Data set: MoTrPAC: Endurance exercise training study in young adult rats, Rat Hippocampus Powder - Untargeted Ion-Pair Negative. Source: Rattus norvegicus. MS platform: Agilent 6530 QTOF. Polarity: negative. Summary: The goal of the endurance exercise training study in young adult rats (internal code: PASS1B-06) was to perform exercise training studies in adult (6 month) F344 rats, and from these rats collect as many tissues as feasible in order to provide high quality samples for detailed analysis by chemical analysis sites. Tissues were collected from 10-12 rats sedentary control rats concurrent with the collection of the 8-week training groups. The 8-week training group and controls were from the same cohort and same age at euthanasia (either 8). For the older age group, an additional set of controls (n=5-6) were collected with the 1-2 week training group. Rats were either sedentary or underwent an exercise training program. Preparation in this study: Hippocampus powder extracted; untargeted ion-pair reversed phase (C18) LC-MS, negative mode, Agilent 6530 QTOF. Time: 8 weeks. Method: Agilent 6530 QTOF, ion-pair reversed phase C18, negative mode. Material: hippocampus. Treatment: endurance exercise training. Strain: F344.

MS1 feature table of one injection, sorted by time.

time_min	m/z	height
1.25	653.121	2.7e3
1.25	286.978	2.7e3
1.25	778.135	2.7e3
1.25	794.112	2.1e3
1.25	537.007	1.9e3
1.26	591.091	2.5e3
1.26	459.140	2.1e3
1.26	753.076	1.8e3
1.28	669.216	1.1e3
1.30	466.125	3.4e3
1.30	726.217	3.1e3
1.30	364.092	2.3e3
1.30	470.133	1.8e3
1.30	857.286	1.6e3
1.30	993.310	1.3e3
1.30	664.304	1.3e3
1.30	831.255	1.0e3
1.31	601.203	3.3e3
1.31	863.341	1.9e3
1.31	476.186	1.2e3
1.31	1125.483	1.2e3
1.31	869.398	1.2e3
1.31	988.354	1.2e3
1.31	1188.577	9.5e2
1.33	519.221	2.8e3
1.33	1079.451	2.4e3
1.33	407.201	2.1e3
1.33	276.131	1.7e3
1.33	1193.618	1.7e3
1.33	634.232	1.4e3
1.33	1170.041	1.4e3
1.33	545.252	1.1e3
1.35	1045.010	3.6e3
1.35	628.177	1.7e3
1.35	1057.420	1.5e3
1.35	539.197	1.5e3
1.35	196.028	1.3e3
1.35	692.295	1.3e3
1.35	664.213	1.2e3
1.35	670.266	9.5e2
1.36	452.138	3.8e3
1.36	464.247	2.7e3
1.36	796.283	2.5e3
1.36	283.113	1.7e3
1.36	686.237	1.2e3
1.36	472.178	1.1e3
1.38	590.267	1.6e3
1.40	627.264	2.9e3
1.40	271.081	2.2e3
1.40	710.233	2.1e3
1.40	1109.496	1.7e3
1.41	768.283	4.0e3
1.41	454.147	3.9e3
1.41	857.304	3.5e3
1.41	720.183	3.5e3
1.41	1040.371	3.2e3
1.41	543.171	2.7e3
1.41	1181.386	2.3e3
1.41	951.347	2.3e3
1.41	242.080	2.1e3
1.41	861.203	2.1e3
1.41	1092.366	2.0e3
1.41	988.376	1.5e3
1.41	397.115	1.4e3
1.41	879.283	1.4e3
1.41	579.160	1.3e3
1.41	696.219	1.1e3
1.43	694.139	4.1e3
1.43	1060.270	4.1e3
1.43	422.050	3.6e3
1.43	1050.319	3.3e3
1.43	1008.276	3.0e3
1.43	617.148	2.8e3
1.43	553.121	2.6e3
1.43	889.236	2.5e3
1.43	961.299	2.3e3
1.43	684.190	2.1e3
1.43	1191.336	1.9e3
1.43	820.276	1.7e3
1.43	1171.271	1.7e3
1.43	931.284	1.5e3
1.43	1098.222	1.3e3
1.43	1046.230	1.2e3
1.43	566.164	1.2e3
1.43	988.209	1.1e3
1.43	1149.295	1.1e3
1.43	633.119	1.1e3
1.43	434.083	1.0e3
1.44	1018.225	4.0e3
1.44	835.158	3.3e3
1.44	506.144	2.7e3
1.44	758.169	2.7e3
1.44	1159.243	2.3e3
1.44	1040.203	2.3e3
1.44	774.139	2.2e3
1.44	1030.255	2.2e3
1.44	1102.315	2.2e3
1.44	976.175	2.0e3
1.44	982.997	1.9e3
1.44	1072.302	1.8e3
1.44	857.140	1.8e3
1.44	1181.227	1.7e3
1.44	915.158	1.6e3
1.44	1056.173	1.6e3
1.44	800.213	1.5e3
1.44	847.190	1.4e3
1.44	732.090	1.4e3
1.44	293.063	1.3e3
1.44	998.158	1.2e3
1.44	116.073	1.2e3
1.44	792.107	1.2e3
1.44	1117.194	1.1e3
1.44	873.113	1.0e3
1.44	1068.209	1.0e3
1.46	899.186	3.3e3
1.46	941.234	1.7e3
1.46	937.141	1.5e3
1.46	318.987	1.4e3
1.46	1014.126	1.3e3
1.46	1139.178	1.1e3
1.46	1062.187	9.9e2
1.46	142.999	9.8e2
1.48	486.080	1.7e3
1.48	689.209	1.4e3
1.48	649.081	1.2e3
1.48	852.212	1.1e3
1.48	1197.191	9.7e2
1.49	951.183	3.6e3
1.49	174.041	2.9e3
1.49	1112.267	2.7e3
1.49	606.119	2.5e3
1.49	830.230	2.3e3
1.49	790.099	1.8e3
1.49	993.229	1.3e3
1.49	1154.310	1.1e3
1.49	802.059	1.1e3
1.51	971.248	2.9e3
1.51	643.070	2.3e3
1.51	669.145	1.7e3
1.51	1170.192	1.5e3
1.51	973.163	1.4e3
1.51	1009.201	1.3e3
1.51	1172.202	9.3e2
1.53	746.135	4.1e3
1.53	314.029	3.4e3
1.53	1092.202	3.2e3
1.53	967.153	2.4e3
1.53	810.164	2.4e3
1.53	1108.172	2.2e3
1.53	806.069	2.1e3
1.53	1130.153	1.6e3
1.53	1134.248	1.5e3
1.53	1126.143	1.2e3
1.53	943.074	1.1e3
1.53	1089.108	1.1e3
1.54	931.117	2.4e3
1.54	1114.184	1.4e3
1.54	826.135	1.4e3
1.54	1113.267	1.1e3
1.54	1126.056	9.9e2
1.56	726.070	3.0e3
1.56	563.069	2.3e3
1.56	888.157	2.2e3
1.56	1106.076	1.5e3
1.56	1148.128	1.2e3
1.56	656.125	1.2e3
1.56	1084.091	1.2e3
1.56	173.010	1.1e3
1.56	1104.078	9.7e2
1.56	502.052	9.5e2
1.58	986.126	3.8e3
1.58	925.106	3.7e3
1.58	1066.125	3.5e3
1.58	784.088	3.3e3
1.58	883.061	3.2e3
1.58	1008.108	2.9e3
1.58	1192.170	1.5e3
1.58	769.118	1.2e3
1.59	867.089	3.5e3
1.59	1127.145	2.7e3
1.59	1165.097	2.3e3
1.59	1187.078	2.1e3
1.59	481.987	1.2e3
1.59	948.088	1.0e3
1.59	640.969	9.6e2
1.59	1042.044	9.4e2
1.61	585.051	3.4e3
1.61	1149.127	3.3e3
1.61	601.021	3.0e3
1.61	1088.107	2.7e3
1.61	1024.075	2.5e3
1.61	422.048	1.8e3
1.61	1030.091	1.8e3
1.61	927.026	1.3e3
1.61	985.124	1.0e3
1.61	781.992	9.5e2
1.61	1128.062	9.3e2
1.63	460.005	3.4e3
1.63	742.040	2.7e3
1.63	889.071	2.1e3
